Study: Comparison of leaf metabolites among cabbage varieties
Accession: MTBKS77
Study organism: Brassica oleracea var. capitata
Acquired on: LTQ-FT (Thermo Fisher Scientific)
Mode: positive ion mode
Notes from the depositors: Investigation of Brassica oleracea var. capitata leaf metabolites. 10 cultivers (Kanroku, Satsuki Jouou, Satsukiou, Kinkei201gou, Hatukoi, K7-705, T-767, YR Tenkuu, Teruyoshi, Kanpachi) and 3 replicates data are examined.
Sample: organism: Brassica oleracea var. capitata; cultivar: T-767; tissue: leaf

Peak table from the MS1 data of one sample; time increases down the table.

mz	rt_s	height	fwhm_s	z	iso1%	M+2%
378.035	13	3.9e4	10	-	-	-
308.001	18	2.0e5	10	1	13	-
376.038	25	4.4e4	13	1	16	93
235.180	45	1.3e5	11	-	-	-
378.035	45	4.0e4	20	-	-	-
376.038	52	5.2e4	55	-	-	-
378.035	52	3.8e4	19	-	-	-
308.001	68	1.9e5	21	-	-	-
311.995	91	5.5e4	36	-	-	-
376.038	91	5.2e4	8	1	18	-
235.180	94	1.4e5	8	-	-	-
376.038	99	5.3e4	8	1	17	-
309.004	99	3.7e4	18	-	-	-
235.180	101	1.5e5	11	-	-	-
311.995	101	6.5e4	25	1	19	9
235.180	123	1.7e5	18	-	-	-
378.035	124	5.2e4	63	-	-	-
311.001	124	4.6e4	12	-	-	-
267.950	133	5.4e4	18	-	-	-
810.399	136	2.4e5	20	2	95	-
1361.264	136	1.1e5	20	-	-	-
380.032	136	3.7e4	14	-	-	-
1102.702	138	3.2e5	20	1	36	9
311.995	138	2.4e5	10	1	25	-
810.374	138	2.3e5	20	2	82	-
307.998	138	1.8e5	20	1	15	82
1217.557	138	9.7e4	21	1	84	33
235.179	138	9.5e4	20	1	25	-
610.260	138	8.1e4	21	1	22	-
610.274	138	7.3e4	13	-	-	-
235.176	138	5.8e4	18	-	-	-
1101.619	138	4.2e4	21	1	51	24
308.000	139	1.1e6	18	1	12	92
376.038	139	1.7e5	21	1	17	88
311.001	139	1.5e5	11	-	-	-
609.302	139	9.7e4	20	1	32	8
810.416	141	1.4e6	18	2	82	-
540.612	141	1.6e5	18	3	66	-
265.954	141	1.1e5	14	1	12	93
818.414	141	1.1e5	18	2	90	-
1361.765	141	9.0e4	18	1	23	-
1362.266	141	4.9e4	18	-	-	-
641.271	141	3.9e4	18	-	-	-
609.281	142	3.0e6	18	1	28	6
308.002	142	1.2e6	6	1	14	85
235.180	142	4.5e5	20	1	18	-
1101.699	142	4.3e5	20	-	-	-
311.995	142	3.0e5	10	1	17	9
625.276	142	6.8e4	20	1	37	-
1118.724	142	6.2e4	20	1	73	29
380.032	142	5.0e4	11	-	-	-
1114.555	142	4.5e4	20	2	160	-
834.409	142	4.1e4	20	2	83	-
811.902	145	3.8e4	8	-	-	-
1360.762	147	7.5e4	20	-	-	-
810.342	147	4.7e4	16	-	-	-
376.038	185	4.5e4	30	-	-	-
376.038	195	3.9e4	82	1	17	-
308.001	197	1.5e5	8	-	-	-
311.995	207	3.9e4	12	-	-	-
235.180	220	1.1e5	16	1	18	-
311.995	244	3.9e4	13	-	-	-
311.995	249	3.9e4	8	1	19	9
378.035	249	3.7e4	132	1	14	3
235.180	274	1.1e5	14	-	-	-
235.180	302	1.1e5	7	-	-	-
311.995	315	3.7e4	47	-	-	-
235.180	331	1.2e5	7	-	-	-
308.002	339	1.6e5	12	1	13	-
376.039	339	4.3e4	8	-	-	-
235.180	351	1.1e5	19	-	-	-
378.035	351	3.8e4	19	-	-	-
378.041	368	8.4e5	10	-	-	-
376.045	368	5.7e5	8	-	-	-
609.268	368	2.2e5	13	-	-	-
1102.763	368	8.8e4	11	-	-	-
177.062	371	1.2e5	9	-	-	-
381.081	376	8.3e4	10	-	-	-
325.120	376	7.2e4	7	-	-	-
427.095	376	4.8e4	9	-	-	-
380.032	376	4.1e4	18	-	-	-
1189.433	378	4.8e4	10	-	-	-
494.153	383	1.5e5	18	1	28	-
458.184	383	1.1e5	6	-	-	-
276.119	385	3.4e5	8	-	-	-
618.235	385	2.7e5	8	1	22	-
723.195	385	1.7e5	14	1	25	-
276.117	385	6.7e4	10	-	-	-
446.186	385	4.3e4	8	-	-	-
707.221	385	4.2e4	11	-	-	-
432.171	385	3.7e4	20	-	-	-
702.266	388	4.4e5	12	1	23	-
490.176	388	3.2e5	9	1	13	-
1044.382	388	1.7e5	11	1	49	-
685.239	388	9.6e4	9	-	-	-
360.146	388	9.2e4	18	-	-	-
522.202	388	6.8e4	12	-	-	-
503.208	388	6.8e4	9	-	-	-
1386.497	388	6.7e4	8	1	58	-
702.235	388	6.0e4	11	1	21	-
360.154	388	5.6e4	17	-	-	-
1065.311	388	5.1e4	11	-	-	-
490.161	388	4.5e4	11	-	-	-
832.293	388	3.8e4	11	-	-	-
360.150	390	6.7e5	17	1	16	3
489.192	390	9.1e4	15	-	-	-
360.141	390	8.8e4	17	1	15	-
504.192	392	3.8e5	8	1	19	-
381.079	392	2.8e5	16	1	15	-
475.177	392	5.1e4	14	-	-	-
606.187	392	4.6e4	10	-	-	-
264.071	394	2.5e5	14	1	13	-
623.214	394	8.6e4	10	-	-	-
677.180	394	5.3e4	6	-	-	-
264.066	394	4.7e4	12	-	-	-
264.069	394	4.4e4	14	-	-	-
644.143	394	3.7e4	8	-	-	-
235.180	396	1.4e5	46	-	-	-
380.032	398	7.2e4	17	-	-	-
263.016	407	7.7e4	13	-	-	-
242.087	408	1.2e5	16	-	-	-
1119.725	408	4.6e4	19	-	-	-
441.066	415	3.5e5	7	-	-	-
541.118	417	7.4e5	6	-	-	-
171.113	417	3.2e5	6	-	-	-
261.126	417	2.1e5	6	-	-	-
308.090	417	1.9e5	8	-	-	-
541.099	417	9.3e4	6	-	-	-
1495.751	417	8.8e4	9	-	-	-
159.113	419	4.0e5	9	-	-	-
159.111	419	8.8e4	9	-	-	-
159.112	419	8.4e4	11	-	-	-
366.285	422	5.8e4	8	-	-	-
377.041	422	5.6e4	245	-	-	-
159.113	427	1.3e5	16	-	-	-
379.038	431	4.7e4	76	-	-	-
266.232	432	4.0e4	11	-	-	-
380.032	445	8.5e4	255	-	-	-
266.232	445	5.1e4	100	-	-	-
235.180	454	1.6e5	155	-	-	-
1118.720	457	9.2e4	280	1	67	27
376.029	457	5.0e4	216	-	-	-
210.061	512	6.6e4	42	-	-	-
437.972	524	4.6e4	35	-	-	-
379.038	554	3.7e4	78	-	-	-
266.232	561	3.7e4	79	-	-	-
235.180	582	1.3e5	32	1	22	-
308.091	600	6.4e5	7	-	-	-
308.088	600	1.5e5	7	-	-	-
210.061	613	1.6e5	14	-	-	-
210.058	613	3.7e4	7	-	-	-
409.019	615	9.3e4	16	1	12	-
402.087	615	8.2e4	9	-	-	-
438.980	615	7.4e4	11	-	-	-
210.061	616	1.6e5	11	-	-	-
437.972	616	9.8e4	14	-	-	-
377.041	648	4.8e4	76	-	-	-
259.092	650	5.2e4	11	-	-	-
171.076	650	4.5e4	13	-	-	-
379.038	650	3.9e4	55	1	21	-
235.180	655	1.4e5	61	-	-	-
307.083	672	4.4e4	15	-	-	-
235.180	689	1.3e5	33	1	21	-
377.041	715	4.3e4	15	-	-	-
1232.788	721	5.3e4	17	1	72	-
132.102	723	6.3e4	5	-	-	-
173.129	723	5.9e4	7	-	-	-
173.128	724	5.0e5	10	1	7	-
173.126	724	1.0e5	10	-	-	-
173.127	724	9.3e4	10	-	-	-
132.102	726	6.9e4	8	-	-	-
380.300	726	4.8e4	11	-	-	-
263.142	728	1.8e5	14	1	11	-
263.140	729	3.9e4	14	-	-	-
182.081	732	1.6e5	8	-	-	-
235.180	732	1.5e5	45	1	19	-
223.108	732	1.2e5	8	-	-	-
223.107	732	5.2e4	7	-	-	-
434.202	734	3.9e4	7	-	-	-
376.029	737	4.9e4	193	-	-	-
379.038	739	4.2e4	20	-	-	-
235.179	739	4.1e4	78	-	-	-
377.041	741	4.9e4	31	-	-	-
384.222	751	7.6e5	8	1	15	-
173.128	751	5.3e5	10	1	11	-
384.218	751	1.7e5	8	-	-	-
384.213	751	1.1e5	8	-	-	-
173.126	751	1.0e5	10	-	-	-
173.127	751	8.2e4	10	-	-	-
173.129	751	7.5e4	10	-	-	-
132.102	751	5.1e4	8	-	-	-
380.300	751	5.0e4	10	-	-	-
384.227	752	4.4e4	8	-	-	-
379.038	755	3.8e4	8	-	-	-
270.154	764	1.3e5	16	1	10	-
384.222	766	5.3e4	7	-	-	-
270.154	768	3.6e5	7	1	4	-
505.248	768	2.1e5	7	-	-	-
253.128	768	1.6e5	9	-	-	-
270.150	768	7.1e4	7	-	-	-
